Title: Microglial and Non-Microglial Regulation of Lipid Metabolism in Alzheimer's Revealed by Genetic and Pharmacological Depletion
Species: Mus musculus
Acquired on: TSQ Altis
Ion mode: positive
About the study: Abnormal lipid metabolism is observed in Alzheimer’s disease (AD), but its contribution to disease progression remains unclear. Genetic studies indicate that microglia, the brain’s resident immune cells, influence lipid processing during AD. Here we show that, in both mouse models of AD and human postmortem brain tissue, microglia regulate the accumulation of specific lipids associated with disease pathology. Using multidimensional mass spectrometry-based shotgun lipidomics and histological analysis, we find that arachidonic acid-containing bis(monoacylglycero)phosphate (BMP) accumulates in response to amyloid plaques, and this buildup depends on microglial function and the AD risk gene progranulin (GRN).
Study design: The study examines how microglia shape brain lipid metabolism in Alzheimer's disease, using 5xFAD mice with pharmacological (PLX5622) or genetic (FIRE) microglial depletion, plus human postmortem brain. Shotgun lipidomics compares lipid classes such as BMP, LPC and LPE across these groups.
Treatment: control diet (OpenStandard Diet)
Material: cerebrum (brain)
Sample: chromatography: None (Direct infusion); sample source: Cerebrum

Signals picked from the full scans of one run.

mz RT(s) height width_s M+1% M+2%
710.8 311 1.6e5 252 - -
711.4 311 1.4e5 253 - -
811.8 311 1.3e5 3 - -
632.4 311 1.2e5 252 - -
723.2 311 1.2e5 6 - -
842.5 311 1.0e5 21 - -
603.3 311 8.7e4 9 - -
785.5 312 3.7e5 3 - -
752.7 312 1.8e5 9 - -
730.7 312 1.4e5 6 - -
751.6 312 1.3e5 266 - -
641.4 312 1.1e5 7 - -
772.8 312 1.1e5 6 - -
639.4 312 9.8e4 255 - -
687.7 312 9.3e4 8 - -
736.5 313 2.1e5 256 - -
842.7 313 1.2e5 8 - -
864.8 313 9.6e4 12 - -
772.2 313 8.7e4 5 - -
866.3 313 8.3e4 10 - -
800.5 313 4.1e5 3 - -
882.9 313 2.0e5 4 58 -
745.1 313 1.6e5 5 - -
748.7 313 1.2e5 11 - -
684.6 313 1.0e5 12 - -
747.9 313 9.2e4 14 - -
846.6 314 3.5e5 3 - -
746.5 314 1.9e5 5 - -
753.3 314 1.3e5 6 - -
629.4 314 1.1e5 5 - -
708.2 314 9.2e4 12 - -
743.5 315 1.6e5 11 75 -
805.8 315 1.3e5 6 - -
684.3 315 1.1e5 15 - -
706.7 315 8.3e4 6 - -
623.4 316 2.2e5 4 40 -
887.8 316 2.0e5 5 77 -
708.5 316 1.1e5 5 - -
703.7 316 1.1e5 10 - -
624.9 316 8.9e4 11 - -
625.4 316 8.1e4 18 - -
917.7 317 1.4e5 5 - -
635.2 317 1.0e5 10 - -
722.8 317 9.0e4 14 - -
902.9 317 8.2e4 6 - -
718.5 317 2.3e5 3 68 -
824.6 317 1.4e5 9 59 -
871.5 317 1.1e5 6 - -
771.2 317 8.7e4 8 - -
612.5 317 8.5e4 17 - -
721.6 317 8.2e4 10 - -
754.4 318 3.3e5 9 - -
646.9 318 1.8e5 4 - -
823.6 318 1.5e5 6 - -
646.3 318 1.1e5 4 - -
989.9 318 1.0e5 6 61 -
877.6 318 8.2e4 6 - -
942.3 318 8.2e4 13 - -
858.5 319 2.5e5 3 - -
763.9 319 1.1e5 6 - -
688.5 320 1.6e5 4 - -
633.3 320 1.2e5 4 - -
674.8 320 1.1e5 5 - -
690.4 320 1.1e5 13 - -
929.6 320 9.6e4 14 - -
781.5 321 4.7e5 4 - -
716.7 321 1.3e5 4 48 -
933.2 321 8.8e4 6 - -
878.7 321 2.5e5 4 38 24
657.4 321 1.7e5 3 - -
658.1 321 9.0e4 2 - -
827.3 322 1.3e5 3 78 -
679.8 322 8.6e4 8 - -
629.4 323 3.3e5 3 33 -
726.4 323 2.7e5 6 28 -
628.1 323 2.1e5 6 - -
934.9 323 2.1e5 4 42 -
628.6 323 2.0e5 4 - -
631.4 323 1.0e5 9 - -
698.4 324 1.8e5 4 - -
882.5 324 1.8e5 6 45 -
697.4 324 1.8e5 3 - -
631.0 324 1.5e5 4 - -
750.5 324 9.6e4 14 - -
801.5 324 9.0e4 5 - -
641.2 325 2.7e5 3 61 -
644.1 325 1.2e5 5 - -
746.3 325 8.3e4 8 - -
673.3 325 2.7e5 7 - -
776.6 325 1.8e5 3 - -
672.5 325 1.8e5 5 - -
753.8 325 1.7e5 14 58 -
778.6 325 1.4e5 7 - -
965.6 325 9.8e4 5 64 -
886.8 325 8.8e4 6 - -
699.4 326 2.8e5 2 - -
700.2 326 2.4e5 3 - -
700.8 326 1.4e5 8 - -
671.4 326 1.1e5 5 - -
624.6 326 9.0e4 10 - -
865.7 326 8.7e4 6 54 -
835.6 327 2.5e5 3 - -
645.6 327 1.7e5 3 - -
644.8 327 1.6e5 4 - -
729.6 327 1.4e5 3 - -
730.5 327 1.2e5 12 47 -
948.4 327 1.2e5 4 - -
802.4 327 1.0e5 26 - -
622.4 328 1.7e5 4 - -
777.9 328 1.2e5 6 - -
876.7 328 9.6e4 4 - -
615.4 329 1.8e5 3 40 -
614.5 329 1.7e5 3 - -
714.4 329 1.7e5 4 57 -
857.3 329 1.2e5 5 - -
985.4 329 1.2e5 4 58 -
726.3 329 9.7e4 4 - -
833.5 330 3.9e5 5 - -
688.3 330 1.8e5 4 42 -
785.8 331 8.5e4 3 - -
848.5 332 2.9e5 10 23 -
847.5 332 2.4e5 5 - -
722.4 332 1.2e5 10 - -
936.6 332 9.9e4 5 60 -
837.5 333 2.3e5 3 - -
657.5 333 1.5e5 5 - -
656.9 333 1.5e5 3 - -
903.7 333 1.4e5 6 - -
748.5 333 1.2e5 3 - -
752.4 333 1.1e5 18 - -
747.2 333 8.7e4 3 - -
796.6 333 4.3e5 3 50 -
665.5 333 2.6e5 5 - -
666.4 333 2.3e5 4 43 26
903.4 333 1.2e5 6 62 -
896.4 334 2.1e5 5 64 -
844.5 334 1.7e5 4 41 -
843.7 334 1.3e5 9 - -
733.8 334 1.2e5 4 - -
618.1 334 9.2e4 5 39 -
617.5 334 8.7e4 4 - -
712.4 335 2.2e5 4 33 -
859.6 335 1.8e5 4 48 24
711.0 335 1.5e5 9 - -
621.0 335 1.3e5 5 - -
858.8 335 1.3e5 3 - -
619.2 335 1.2e5 5 31 -
774.6 336 7.8e5 3 - -
708.3 336 1.0e5 9 - -
940.3 336 9.6e4 3 71 -
782.5 337 9.3e5 3 - -
780.6 337 5.3e5 6 - -
779.7 337 3.4e5 4 - -
642.4 337 3.1e5 2 18 18
641.7 337 2.3e5 2 - -
778.4 337 1.1e5 11 - -
763.5 337 2.5e5 3 - -
961.7 337 1.6e5 3 - -
685.2 337 1.5e5 5 - -
803.7 337 1.5e5 6 - -
686.5 337 1.2e5 5 49 -
768.6 338 1.2e6 3 - -
670.2 338 1.6e5 5 - -
916.1 338 1.2e5 6 57 -
802.8 338 8.2e4 6 - -
919.2 339 9.4e4 3 - -
674.8 339 8.8e4 14 - -
846.5 340 2.5e5 3 - -
848.5 340 2.0e5 3 - -
847.1 340 1.3e5 6 - -
704.2 340 1.0e5 5 - -
705.0 340 9.4e4 3 52 -
853.5 340 8.5e4 4 75 -
993.3 341 1.7e5 6 66 -
753.5 341 1.7e5 18 - -
854.4 341 1.1e5 13 - -
994.9 341 1.0e5 6 - -
775.9 341 9.0e4 5 - -
649.1 341 8.7e4 9 - -
758.5 341 1.9e5 6 - -
668.2 341 1.5e5 4 50 -
667.6 341 1.3e5 3 43 -
757.9 341 1.2e5 6 - -
921.9 341 1.1e5 4 - -
670.8 341 8.5e4 9 - -
812.6 342 9.4e5 6 59 -
811.5 342 2.0e5 5 - -
653.4 342 1.5e5 3 34 -
777.5 342 1.2e5 17 - -
652.4 342 1.2e5 5 - -
651.0 342 1.0e5 4 - -
972.9 342 9.7e4 4 - -
651.9 342 8.4e4 6 - -
769.6 343 4.9e5 4 75 -
895.7 343 1.2e5 5 - -
816.6 344 9.2e5 5 51 -
975.8 344 1.2e5 4 31 28
638.6 344 1.1e5 4 - -
639.1 344 9.7e4 6 - -
763.5 345 2.3e5 5 - -
981.7 345 1.7e5 4 - -
679.4 345 1.4e5 5 - -
863.2 345 9.5e4 5 - -
794.6 345 1.1e6 11 39 -
793.6 345 3.2e5 5 - -
741.6 346 5.3e5 17 - -
772.4 346 4.0e5 3 - -
773.5 346 3.3e5 3 - -
858.7 346 9.9e4 7 - -
712.4 347 7.2e5 4 60 -
840.6 347 4.4e5 3 53 -
985.3 347 1.2e5 6 78 -
786.4 347 8.6e4 22 - -
820.5 348 3.7e5 3 47 27
819.5 348 1.4e5 4 - -
727.6 348 1.1e5 3 - -
727.1 348 1.0e5 4 72 -
728.5 348 9.0e4 6 - -
965.6 348 8.6e4 6 - -
880.5 349 1.8e5 4 - -
879.7 349 1.3e5 5 - -
805.7 349 1.2e5 20 - -
792.6 349 5.6e5 9 - -
791.5 349 2.6e5 8 - -
791.9 349 2.2e5 5 - -
700.0 349 1.8e5 5 - -
896.7 349 1.8e5 6 86 -
642.5 350 3.5e5 6 45 -
761.4 350 3.3e5 3 - -
643.8 350 8.7e4 3 - -
780.6 351 3.8e5 6 - -
617.6 351 2.9e5 4 - -
618.6 351 2.4e5 3 37 23
615.3 351 1.6e5 3 - -
718.8 351 1.6e5 6 - -
718.0 351 1.3e5 5 55 -
779.8 351 1.3e5 13 - -
616.4 351 1.3e5 4 - -
616.9 351 9.6e4 3 - -
802.5 352 3.4e5 3 73 -
804.6 352 2.3e5 7 - -
696.5 352 1.2e5 6 29 -
801.5 352 1.0e5 3 - -
718.3 353 2.0e5 5 65 -
717.5 353 1.5e5 4 - -
715.6 353 1.4e5 3 - -
839.5 353 9.2e4 4 - -
755.2 353 9.0e4 6 - -
975.7 353 8.3e4 4 - -
844.7 354 4.1e5 7 16 -
738.5 354 3.1e5 3 - -
843.6 354 2.3e5 3 - -
845.3 354 1.7e5 6 - -
774.7 354 1.6e5 5 - -
648.4 354 8.2e4 12 48 -
808.6 354 6.7e5 3 28 -
806.6 354 5.8e5 3 76 -
810.5 354 2.6e5 8 - -
644.2 354 9.0e4 4 - -
997.9 354 8.9e4 5 93 -
819.7 355 2.3e5 3 - -
820.6 355 2.2e5 4 - -
645.3 355 9.5e4 4 - -
731.5 356 2.2e5 5 - -
730.2 356 1.8e5 4 61 -
732.3 356 1.7e5 3 - -
846.7 356 1.4e5 6 - -
728.7 356 1.3e5 3 - -
846.0 356 1.3e5 6 - -
728.1 356 1.1e5 6 - -
727.2 356 1.0e5 6 - -
726.4 356 8.1e4 3 - -
788.6 357 9.4e5 3 56 -
790.6 357 5.4e5 3 58 -
787.6 357 1.9e5 3 - -
786.7 357 8.2e4 14 - -
799.6 358 3.9e5 5 - -
660.5 358 2.7e5 5 - -
661.4 358 2.3e5 6 28 -
659.5 358 2.1e5 6 - -
783.6 358 1.0e5 17 - -
658.8 358 8.8e4 7 33 -
692.7 358 8.4e4 4 - -
707.2 358 1.4e5 7 - -
606.5 358 1.2e5 4 21 -
881.6 358 1.1e5 4 - -
882.5 358 1.1e5 3 73 -
955.3 358 1.0e5 4 67 -
708.6 358 8.9e4 3 - -
747.4 358 8.8e4 6 68 -
800.6 359 3.6e5 3 - -
712.3 359 9.2e4 6 - -
846.8 360 2.4e5 3 - -
848.5 360 2.1e5 3 - -
847.5 360 2.1e5 3 - -
846.2 360 2.1e5 6 - -
844.4 360 1.1e5 3 - -
845.1 360 1.0e5 5 - -
660.5 361 1.7e5 3 - -
662.0 361 1.6e5 4 33 22
982.3 361 1.3e5 4 57 24
722.5 361 1.1e5 6 - -
980.9 361 8.7e4 8 - -
860.5 362 2.1e5 4 - -
690.0 362 1.3e5 5 - -
692.4 362 8.9e4 4 64 -
752.7 362 3.5e5 4 72 -
603.6 362 2.1e5 3 - -
751.5 362 2.0e5 4 - -
604.5 362 1.5e5 6 - -
605.6 362 1.2e5 6 - -
606.5 362 1.0e5 3 49 -
824.4 362 9.6e4 3 - -
834.6 363 2.5e5 3 63 -
706.3 363 2.0e5 3 - -
708.3 363 1.9e5 5 41 -
707.6 363 1.8e5 4 - -
913.8 363 9.6e4 4 - -
798.5 364 6.0e5 3 - -
797.6 364 4.3e5 3 - -
796.6 364 3.7e5 3 - -
897.6 364 1.9e5 6 60 29
894.5 364 1.2e5 3 71 -
896.0 364 1.2e5 5 69 -
675.3 364 9.9e4 5 - -
771.5 365 2.0e5 4 - -
772.5 365 1.8e5 3 - -
674.2 365 9.4e4 9 - -
603.8 366 2.0e5 3 - -
605.2 366 1.3e5 8 - -
828.5 366 1.3e5 5 62 -
955.5 366 9.9e4 3 - -
954.5 366 8.9e4 4 - -
834.6 366 5.7e5 3 19 -
833.6 366 2.5e5 3 - -
621.3 366 1.4e5 4 - -
939.6 366 1.0e5 4 - -
696.4 367 8.2e5 3 28 -
814.6 367 3.2e5 3 - -
695.4 367 2.6e5 3 - -
772.6 368 1.4e5 3 - -
826.4 368 1.3e5 4 - -
713.2 368 1.1e5 3 - -
825.6 368 8.9e4 8 - -
714.0 368 8.7e4 3 - -
724.6 369 2.3e5 5 57 -
726.4 369 1.2e5 3 46 -
888.5 369 1.1e5 3 - -
890.9 369 8.5e4 3 71 -
818.7 370 2.9e5 3 - -
820.6 370 2.2e5 3 - -
750.5 370 1.5e5 3 57 -
628.4 370 1.2e5 3 - -
822.5 370 1.0e5 6 - -
749.2 370 8.3e4 10 - -
723.4 370 2.6e5 3 43 -
832.6 370 2.6e5 4 - -
830.6 370 2.4e5 3 - -
831.5 370 2.4e5 3 - -
913.9 370 1.6e5 3 12 -
635.4 370 1.3e5 4 49 -
829.5 370 8.9e4 3 - -
615.4 371 2.1e5 3 21 26
860.5 371 1.8e5 3 23 -
688.2 371 1.8e5 3 23 -
763.5 371 1.4e5 3 - -
614.5 371 1.2e5 5 - -
762.4 371 9.8e4 3 - -
804.9 371 8.2e4 4 - -
958.5 373 1.8e5 4 - -
913.3 374 8.8e4 3 - -
677.4 400 1.8e7 26 41 -
701.5 400 1.7e7 27 53 19
705.5 400 1.7e7 26 44 18
745.5 400 1.7e7 26 57 -
749.6 400 1.5e7 26 51 26
721.5 400 1.4e7 26 52 21
789.6 400 9.9e6 26 48 -
765.5 400 8.5e6 26 - -
716.5 400 8.0e6 27 - -
793.6 400 7.5e6 26 - -
712.5 400 7.3e6 26 59 -
748.6 400 7.2e6 26 - -
715.5 400 6.6e6 26 - -
732.5 400 6.5e6 28 74 -
717.5 400 6.2e6 27 - -
689.4 400 5.8e6 26 51 -
739.5 400 5.6e6 26 - -
759.5 400 5.5e6 26 - -
760.6 400 5.5e6 26 - -
676.4 400 5.2e6 26 - -
718.6 400 5.1e6 26 - -
809.6 400 5.1e6 26 65 -
737.5 400 4.7e6 26 - -
761.6 400 4.7e6 26 - -
833.6 400 4.5e6 27 - -
719.5 400 4.4e6 26 - -
756.6 400 4.2e6 27 69 -
837.6 400 3.9e6 26 57 -
762.7 400 3.9e6 26 - -
